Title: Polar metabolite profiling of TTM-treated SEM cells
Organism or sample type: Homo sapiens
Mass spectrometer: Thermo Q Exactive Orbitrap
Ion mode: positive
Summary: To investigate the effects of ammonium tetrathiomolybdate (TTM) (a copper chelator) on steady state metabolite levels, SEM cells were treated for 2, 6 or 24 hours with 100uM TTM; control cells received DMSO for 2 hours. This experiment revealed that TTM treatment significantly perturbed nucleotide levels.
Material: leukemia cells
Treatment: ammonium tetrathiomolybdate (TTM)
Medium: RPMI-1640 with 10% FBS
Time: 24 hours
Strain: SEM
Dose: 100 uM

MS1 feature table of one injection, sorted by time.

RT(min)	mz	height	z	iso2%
2.19	310.249	3.9e5	-	-
2.19	135.102	3.7e5	-	-
2.19	427.097	2.2e5	-	-
2.19	532.013	1.7e5	-	-
2.19	788.543	1.6e5	-	-
2.19	198.113	1.4e5	-	-
2.19	388.395	1.2e5	-	-
2.19	516.010	1.2e5	-	-
2.19	907.611	1.2e5	-	-
2.19	129.103	1.1e5	-	-
2.19	451.064	1.1e5	-	-
2.19	219.057	1.0e5	-	-
2.19	228.123	9.3e4	-	-
2.19	762.529	9.1e4	-	-
2.19	78.174	9.1e4	-	-
2.19	87.735	8.9e4	-	-
2.21	703.550	1.6e5	-	-
2.21	265.165	1.3e5	-	-
2.21	212.129	1.1e5	-	-
2.21	196.134	1.0e5	-	-
2.21	214.144	1.0e5	-	-
2.21	880.592	1.0e5	-	-
2.21	774.544	9.7e4	-	-
2.21	123.041	9.5e4	-	-
2.23	302.197	4.0e5	-	-
2.23	224.029	2.0e5	-	-
2.23	237.160	1.6e5	-	-
2.23	313.968	1.1e5	-	-
2.23	476.007	8.3e4	-	-
2.23	179.127	7.7e4	-	-
2.25	222.032	5.8e5	-	-
2.25	445.053	4.6e5	1	-
2.25	503.107	3.0e5	-	-
2.25	154.991	2.5e5	-	-
2.25	194.085	1.3e5	-	-
2.25	294.228	9.0e4	-	-
2.27	336.065	3.0e5	-	-
2.27	267.171	1.7e5	-	-
2.27	91.054	1.6e5	-	-
2.27	322.296	1.3e5	-	-
